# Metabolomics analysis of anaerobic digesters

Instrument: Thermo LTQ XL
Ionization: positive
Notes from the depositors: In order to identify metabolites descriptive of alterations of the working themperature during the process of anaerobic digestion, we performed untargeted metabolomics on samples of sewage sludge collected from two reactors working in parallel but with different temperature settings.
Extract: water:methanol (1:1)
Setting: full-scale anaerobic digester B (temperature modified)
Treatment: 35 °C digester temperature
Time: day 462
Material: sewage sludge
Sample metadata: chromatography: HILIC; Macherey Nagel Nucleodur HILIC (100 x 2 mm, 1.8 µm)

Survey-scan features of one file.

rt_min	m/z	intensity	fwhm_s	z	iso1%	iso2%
17.32	200.018	1.7e4	13	-	-	-
17.32	105.042	1.6e4	11	-	-	-
17.32	223.989	1.5e4	12	-	-	-
17.32	286.105	1.3e4	16	-	-	-
17.32	167.110	8.3e3	6	-	-	-
17.32	117.113	7.9e3	19	-	-	-
17.32	309.098	7.7e3	12	-	-	-
17.34	274.273	9.2e3	6	-	-	-
17.34	165.050	9.1e3	24	-	-	-
17.35	241.528	1.3e4	22	-	-	-
17.37	200.996	9.3e3	13	-	-	-
17.38	202.027	1.4e4	70	-	-	-
17.38	261.130	1.1e4	15	-	-	-
17.40	243.287	1.4e4	24	-	-	-
17.40	200.028	1.2e4	7	-	-	-
17.40	193.143	1.0e4	9	-	-	-
17.40	166.115	8.5e3	13	-	-	-
17.40	183.061	7.8e3	8	-	-	-
17.41	268.098	2.3e4	5	-	-	-
17.41	118.086	1.8e4	8	-	-	-
17.41	325.073	1.3e4	8	-	-	-
17.41	163.132	9.8e3	12	-	-	-
17.41	298.994	8.8e3	12	-	-	-
17.41	141.965	7.5e3	15	-	-	-
17.44	164.106	6.8e4	13	-	-	-
17.44	286.108	1.8e4	8	-	-	-
17.46	164.119	1.4e4	17	-	-	-
17.46	302.305	9.4e3	38	-	-	-
17.46	114.893	7.8e3	13	-	-	-
17.47	242.284	5.8e4	457	-	-	-
17.47	124.094	2.2e4	29	-	-	-
17.47	204.945	1.1e4	11	-	-	-
17.47	207.159	8.7e3	30	-	-	-
17.49	146.094	2.4e4	13	-	-	-
17.49	325.073	1.7e4	9	-	-	-
17.49	377.007	8.5e3	21	-	-	-
17.49	139.991	8.1e3	12	-	-	-
17.49	83.060	7.5e3	8	-	-	-
17.50	165.109	2.6e5	29	-	-	-
17.50	164.113	7.5e4	11	-	-	-
17.50	164.103	3.1e4	11	-	-	-
17.50	124.095	1.8e4	15	-	-	-
17.50	164.098	1.2e4	36	-	-	-
17.50	164.123	9.7e3	14	-	-	-
17.52	104.992	1.9e4	33	-	-	-
17.52	98.975	1.6e4	11	-	-	-
17.52	213.934	1.1e4	15	-	-	-
17.52	274.274	1.1e4	5	-	-	-
17.52	256.952	9.7e3	6	-	-	-
17.52	96.921	9.4e3	19	-	-	-
17.52	277.477	8.9e3	12	-	-	-
17.52	262.981	8.3e3	14	-	-	-
17.53	178.125	2.8e4	16	-	-	-
17.55	207.993	1.2e4	39	-	-	-
17.55	267.172	1.1e4	12	-	-	-
17.55	507.327	9.1e3	22	-	-	-
17.56	326.067	1.6e4	18	-	-	-
17.56	325.069	7.7e3	6	-	-	-
17.56	81.520	7.5e3	5	-	-	-
17.57	165.050	1.0e4	8	-	-	-
17.59	81.988	3.6e4	20	-	-	-
17.59	146.095	1.3e4	11	-	-	-
17.60	130.159	1.9e5	12	1	8	-
17.60	164.106	6.2e4	10	-	-	-
17.62	287.117	1.0e5	29	-	-	-
17.62	155.154	9.1e3	31	-	-	-
17.63	158.012	1.2e5	32	-	-	-
17.63	158.985	1.5e4	51	-	-	-
17.65	200.027	2.4e4	31	-	-	-
17.65	183.975	1.9e4	11	-	-	-
17.65	112.895	1.9e4	43	-	-	-
17.66	279.159	2.3e4	21	-	-	-
17.66	164.140	1.1e4	11	-	-	-
17.66	167.110	1.1e4	63	-	-	-
17.66	164.121	9.7e3	9	-	-	-
17.68	199.180	1.3e4	46	-	-	-
17.68	105.042	1.2e4	13	-	-	-
17.68	163.957	9.1e3	12	-	-	-
17.68	306.264	8.5e3	10	-	-	-
17.68	480.279	7.8e3	12	-	-	-
17.69	60.057	1.2e4	24	-	-	-
17.71	114.091	2.3e4	12	-	-	-
17.71	104.992	1.2e4	21	-	-	-
17.71	168.122	1.0e4	27	-	-	-
17.71	202.019	1.0e4	5	-	-	-
17.71	205.998	9.0e3	33	-	-	-
17.71	237.944	8.9e3	34	-	-	-
17.71	158.153	8.8e3	16	-	-	-
17.71	358.368	8.6e3	11	-	-	-
17.71	183.061	8.2e3	14	-	-	-
17.72	192.141	6.0e4	132	1	16	-
17.72	101.071	5.6e4	49	-	-	-
17.72	164.171	1.6e4	138	-	-	-
17.72	286.122	1.3e4	5	-	-	-
17.72	255.989	8.5e3	10	-	-	-
17.72	204.945	7.8e3	5	-	-	-
17.74	164.117	2.2e4	9	-	-	-
17.74	268.098	1.9e4	4	-	-	-
17.74	98.975	1.3e4	20	-	-	-
17.74	139.992	7.6e3	22	-	-	-
17.75	165.109	2.4e5	8	-	-	-
17.75	164.140	1.4e4	17	-	-	-
17.77	158.985	1.5e4	8	-	-	-
17.77	104.107	1.4e4	22	-	-	-
17.77	289.113	8.3e3	10	-	-	-
17.78	140.001	3.6e5	7	-	-	-
17.78	219.036	1.1e4	9	-	-	-
17.80	164.107	8.2e4	20	-	-	-
17.80	81.988	3.1e4	12	-	-	-
17.80	286.121	1.8e4	44	-	-	-
17.80	118.086	1.6e4	23	-	-	-
17.80	288.117	1.5e4	38	-	-	-
17.81	139.968	1.2e4	38	-	-	-
17.83	316.001	1.4e4	10	-	-	-
17.83	65.019	1.0e4	20	-	-	-
17.84	165.109	2.6e5	10	-	-	-
17.84	141.005	9.8e3	16	-	-	-
17.86	77.071	2.4e4	8	-	-	-
17.86	326.067	1.5e4	35	-	-	-
17.86	243.287	1.1e4	5	-	-	-
17.89	164.095	1.0e4	9	-	-	-
17.89	117.113	9.1e3	7	-	-	-
17.90	164.080	1.6e4	37	-	-	-
17.90	114.091	1.2e4	6	-	-	-
17.90	507.328	1.2e4	18	-	-	-
17.90	80.993	9.2e3	46	-	-	-
17.90	69.044	8.7e3	12	-	-	-
17.90	109.076	8.6e3	20	-	-	-
17.92	105.042	1.4e4	8	-	-	-
17.93	164.106	6.7e4	6	-	-	-
17.93	419.276	2.8e4	33	-	-	-
17.93	146.094	2.5e4	4	-	-	-
17.93	306.264	8.0e3	9	-	-	-
17.95	87.091	1.9e4	6	-	-	-
17.95	164.120	1.1e4	14	-	-	-
17.95	204.945	9.4e3	13	-	-	-
17.95	194.647	9.3e3	13	-	-	-
17.95	139.990	9.1e3	38	-	-	-
17.95	274.274	8.8e3	13	-	-	-
17.95	411.322	8.3e3	11	-	-	-
17.96	200.027	1.8e4	27	-	-	-
17.96	105.042	1.6e4	53	-	-	-
17.96	164.140	1.4e4	13	-	-	-
17.96	286.106	1.3e4	13	-	-	-
17.99	140.002	3.5e5	11	-	-	-
17.99	243.287	9.9e3	15	-	-	-
18.01	77.071	1.2e4	13	-	-	-
18.01	219.036	9.2e3	21	-	-	-
18.02	74.096	1.6e5	109	1	5	-
18.02	158.984	1.6e4	10	-	-	-
18.02	207.159	9.9e3	10	-	-	-
18.02	309.098	9.9e3	19	-	-	-
18.04	112.896	1.9e4	13	-	-	-
18.04	158.986	1.4e4	21	-	-	-
18.04	61.047	1.3e4	11	-	-	-
18.04	151.096	1.3e4	30	-	-	-
18.04	164.121	1.2e4	7	-	-	-
18.04	213.934	1.1e4	21	-	-	-
18.07	165.109	2.7e5	12	-	-	-
18.07	118.086	2.5e4	27	-	-	-
18.07	199.005	8.0e3	8	-	-	-
18.10	77.071	1.4e4	6	-	-	-
18.11	286.107	2.1e4	19	-	-	-
18.11	200.019	1.9e4	4	-	-	-
18.11	286.123	1.2e4	15	-	-	-
18.13	65.019	8.7e3	15	-	-	-
18.13	96.921	8.6e3	10	-	-	-
18.14	302.305	1.0e4	18	-	-	-
18.14	193.142	9.6e3	33	-	-	-
18.14	124.095	9.2e3	6	-	-	-
18.14	358.368	8.9e3	26	-	-	-
18.16	98.975	1.5e4	9	-	-	-
18.16	138.938	1.1e4	50	-	-	-
18.17	507.328	1.3e4	11	-	-	-
18.17	164.099	1.2e4	13	-	-	-
18.17	420.280	8.9e3	31	-	-	-
18.19	198.185	3.4e4	81	-	-	-
18.19	104.992	1.7e4	4	-	-	-
18.19	60.057	9.5e3	24	-	-	-
18.19	149.116	8.3e3	10	-	-	-
18.20	165.109	3.0e5	13	-	-	-
18.20	146.094	2.0e4	12	-	-	-
18.20	288.117	1.3e4	11	-	-	-
18.20	185.974	8.2e3	13	-	-	-
18.20	194.646	7.6e3	22	-	-	-
18.22	140.001	3.4e5	32	-	-	-
18.22	463.302	2.0e4	23	-	-	-
18.25	200.027	1.6e4	19	-	-	-
18.25	200.029	9.3e3	13	-	-	-
18.25	155.154	8.8e3	19	-	-	-
18.25	197.955	8.5e3	8	-	-	-
18.26	325.072	1.7e4	5	-	-	-
18.26	98.975	1.5e4	23	-	-	-
18.26	286.122	1.0e4	5	-	-	-
18.27	287.117	1.0e5	42	-	-	-
18.27	139.989	7.6e3	22	-	-	-
18.29	164.103	2.7e4	5	-	-	-
18.29	117.113	1.1e4	19	-	-	-
18.29	269.100	8.0e3	4	-	-	-
18.29	109.076	7.5e3	8	-	-	-
18.30	199.039	9.8e4	70	-	-	-
18.30	370.295	1.7e4	26	-	-	-
18.30	302.305	1.5e4	14	-	-	-
18.30	223.989	9.7e3	10	-	-	-
18.30	168.122	8.6e3	15	-	-	-
18.30	166.116	7.7e3	8	-	-	-
18.32	325.071	1.5e4	17	-	-	-
18.32	212.087	8.1e3	25	-	-	-
18.32	267.171	8.1e3	30	-	-	-
18.35	158.996	1.5e5	14	-	-	-
18.35	326.067	1.4e4	45	-	-	-
18.35	182.031	1.4e4	30	-	-	-
18.36	166.106	1.7e5	120	-	-	-
18.36	288.117	1.3e4	13	-	-	-
18.38	165.109	2.9e5	4	-	-	-
18.38	330.336	8.9e3	15	-	-	-
18.41	305.087	1.2e4	6	-	-	-
18.42	59.059	3.2e4	10	-	-	-
18.42	242.087	2.1e4	8	-	-	-
18.42	105.042	1.7e4	15	-	-	-
18.42	261.130	8.9e3	17	-	-	-
18.44	139.991	1.2e4	9	-	-	-
18.44	164.125	1.2e4	4	-	-	-
18.47	77.071	1.9e4	19	-	-	-
18.47	98.975	1.4e4	13	-	-	-
18.47	289.113	1.1e4	23	-	-	-
18.47	243.287	1.1e4	15	-	-	-
18.47	141.005	8.8e3	63	-	-	-
18.47	213.934	8.6e3	12	-	-	-
18.48	165.109	2.5e5	5	-	-	-
18.48	164.106	8.0e4	14	-	-	-
18.48	364.091	2.5e4	52	-	-	-
18.50	286.108	1.8e4	10	-	-	-
18.50	79.990	1.6e4	12	-	-	-
18.50	200.019	1.5e4	15	-	-	-
18.50	100.112	8.3e3	9	-	-	-
18.51	200.027	1.5e4	15	-	-	-
18.51	354.942	1.4e4	16	-	-	-
18.53	155.154	9.2e3	13	-	-	-
18.54	326.068	1.6e4	15	-	-	-
18.54	118.086	1.2e4	8	-	-	-
18.56	150.094	1.3e4	64	-	-	-
18.56	202.027	8.3e3	14	-	-	-
18.57	267.172	9.1e3	29	-	-	-
18.59	158.986	8.6e3	21	-	-	-
18.60	325.072	1.6e4	10	-	-	-
18.60	98.975	1.4e4	4	-	-	-
18.60	80.993	1.0e4	15	-	-	-
18.65	158.996	1.4e5	27	-	-	-
18.65	286.123	1.2e4	12	-	-	-
18.65	146.099	1.2e4	46	-	-	-
18.65	98.975	1.1e4	21	-	-	-
18.65	237.944	8.1e3	23	-	-	-
18.65	184.990	8.0e3	8	-	-	-
18.66	164.140	1.3e4	16	-	-	-
18.66	200.028	1.1e4	14	-	-	-
18.66	117.113	1.1e4	7	-	-	-
18.66	309.098	1.0e4	15	-	-	-
18.66	198.950	8.9e3	29	-	-	-
18.66	87.091	8.7e3	5	-	-	-
18.66	305.087	7.6e3	11	-	-	-
18.68	268.097	2.4e4	11	-	-	-
18.68	463.302	2.0e4	9	-	-	-
18.68	325.072	1.8e4	7	-	-	-
18.68	114.091	1.7e4	6	-	-	-
18.68	507.328	1.0e4	20	-	-	-
18.68	237.978	9.2e3	7	-	-	-
18.71	101.071	5.4e4	40	-	-	-
18.71	81.987	3.2e4	10	-	-	-
18.71	306.264	1.3e4	56	-	-	-
18.71	274.274	7.6e3	16	-	-	-
18.72	286.120	2.1e4	43	-	-	-
18.72	83.060	9.0e3	13	-	-	-
18.72	464.306	7.8e3	7	-	-	-
18.74	140.001	3.2e5	10	-	-	-
18.74	165.109	2.7e5	9	-	-	-
18.74	435.250	2.0e4	45	-	-	-
18.74	414.954	1.3e4	64	-	-	-
18.74	163.132	8.2e3	13	-	-	-
18.75	178.125	2.8e4	21	-	-	-
18.75	204.141	1.3e4	31	-	-	-
18.77	298.994	7.6e3	8	-	-	-
18.78	325.072	1.7e4	16	-	-	-
18.80	286.106	1.7e4	34	-	-	-
18.80	414.322	1.2e4	4	-	-	-
18.80	207.159	9.6e3	44	-	-	-
18.80	130.058	9.5e3	10	-	-	-
18.80	207.993	8.1e3	13	-	-	-
18.80	65.019	8.0e3	6	-	-	-
18.81	358.368	9.2e3	52	-	-	-
18.84	167.110	9.8e3	10	-	-	-
18.86	200.019	1.6e4	13	-	-	-
18.87	181.028	2.8e5	162	-	-	-
18.87	158.985	1.7e4	15	-	-	-
18.87	82.970	1.1e4	240	-	-	-
18.87	182.947	1.0e4	28	-	-	-
18.87	66.149	8.8e3	145	-	-	-
18.87	100.112	8.4e3	7	-	-	-
18.87	80.993	8.0e3	7	-	-	-
18.89	146.094	1.9e4	6	-	-	-
18.89	104.992	1.5e4	29	-	-	-
18.89	274.274	9.3e3	13	-	-	-
18.89	449.216	8.0e3	13	-	-	-
18.90	165.109	2.8e5	8	1	6	-
18.90	105.042	1.2e4	18	-	-	-
18.90	168.122	1.1e4	8	-	-	-
18.90	212.086	1.0e4	14	-	-	-
18.90	172.152	8.1e3	12	-	-	-
18.93	326.068	1.3e4	29	-	-	-
18.93	79.988	1.1e4	17	-	-	-
18.95	268.097	2.5e4	34	-	-	-
18.96	294.929	9.4e3	17	-	-	-
18.96	166.966	7.8e3	10	-	-	-
18.98	164.103	3.1e4	13	-	-	-
18.98	164.095	1.0e4	19	-	-	-
18.98	164.098	1.0e4	19	-	-	-
18.99	81.988	3.5e4	15	-	-	-
18.99	164.171	1.8e4	47	-	-	-
18.99	288.117	1.7e4	25	-	-	-
18.99	194.647	7.6e3	13	-	-	-
19.01	309.099	8.4e3	37	-	-	-
19.04	181.979	1.3e4	24	-	-	-
19.05	325.072	1.8e4	13	-	-	-
19.05	302.305	1.2e4	28	-	-	-
19.05	414.322	1.0e4	8	-	-	-
19.08	96.921	1.1e4	35	-	-	-
19.08	193.143	8.1e3	11	-	-	-
19.10	165.109	2.9e5	15	-	-	-
19.10	164.106	7.6e4	22	-	-	-
19.10	114.091	2.0e4	18	-	-	-
19.10	200.018	9.4e3	13	-	-	-
19.10	420.280	8.0e3	10	-	-	-
19.10	213.934	7.8e3	10	-	-	-
19.11	124.095	1.5e4	10	-	-	-
19.13	261.130	1.0e4	16	-	-	-
19.14	104.107	1.1e4	26	-	-	-
19.16	104.992	1.3e4	8	-	-	-
19.16	141.005	8.7e3	21	-	-	-
19.17	146.093	2.3e4	5	-	-	-
19.17	243.287	1.4e4	4	-	-	-
19.17	166.966	9.5e3	12	-	-	-
19.19	124.086	1.2e4	56	-	-	-
19.19	158.153	8.4e3	29	-	-	-
19.20	225.002	1.4e4	30	-	-	-
19.20	163.132	7.7e3	15	-	-	-
19.22	256.939	1.2e4	13	-	-	-
19.25	104.107	1.0e4	24	-	-	-
19.25	200.019	9.9e3	13	-	-	-
19.25	321.958	9.4e3	37	-	-	-
19.25	149.117	8.3e3	10	-	-	-
19.26	81.988	3.7e4	18	-	-	-
19.26	164.140	1.4e4	24	-	-	-
19.26	117.113	1.1e4	17	-	-	-
19.26	316.001	9.0e3	11	-	-	-
19.26	96.921	8.9e3	9	-	-	-
19.26	326.071	8.8e3	12	-	-	-
19.28	165.109	3.2e5	8	1	3	-
19.28	164.113	7.6e4	17	-	-	-
19.28	286.106	1.6e4	19	-	-	-
19.28	118.086	1.4e4	4	-	-	-
19.28	98.975	9.7e3	10	-	-	-
19.28	278.955	8.9e3	8	-	-	-
19.29	74.096	1.2e5	10	-	-	-
19.31	146.094	1.9e4	18	-	-	-
19.31	158.985	9.1e3	13	-	-	-
19.31	227.001	7.5e3	5	-	-	-
19.34	105.042	1.4e4	12	-	-	-
19.34	213.934	1.1e4	11	-	-	-
19.34	164.121	1.0e4	5	-	-	-
19.35	289.113	1.3e4	23	-	-	-
19.35	305.087	9.4e3	4	-	-	-
19.37	114.091	1.5e4	7	-	-	-
19.37	212.087	1.3e4	4	-	-	-
19.37	124.095	1.1e4	10	-	-	-
19.38	140.001	3.0e5	28	-	-	-
19.38	165.109	2.8e5	4	-	-	-
19.38	112.895	2.2e4	7	-	-	-
19.38	164.119	1.5e4	6	-	-	-
19.38	243.287	9.8e3	20	-	-	-
19.38	164.122	8.2e3	5	-	-	-
19.39	77.071	1.7e4	19	-	-	-
19.39	204.141	1.3e4	14	-	-	-
19.41	267.172	8.6e3	30	-	-	-
19.42	207.159	1.1e4	37	-	-	-
19.42	166.116	8.3e3	39	-	-	-
19.44	286.120	1.9e4	35	-	-	-
19.45	124.087	1.3e4	9	-	-	-
19.45	139.990	8.0e3	22	-	-	-
19.47	158.984	9.4e3	28	-	-	-
19.47	83.060	7.7e3	8	-	-	-
19.48	288.117	1.3e4	18	-	-	-
19.50	268.103	1.8e4	4	-	-	-
19.50	204.016	1.5e4	8	-	-	-
19.50	183.975	8.9e3	34	-	-	-
19.50	155.154	8.2e3	41	-	-	-
19.51	74.096	1.4e5	60	-	-	-
19.51	268.099	1.2e4	6	-	-	-
19.51	261.130	7.5e3	21	-	-	-
19.53	384.082	1.9e4	95	-	-	-
19.54	164.171	1.7e4	25	-	-	-
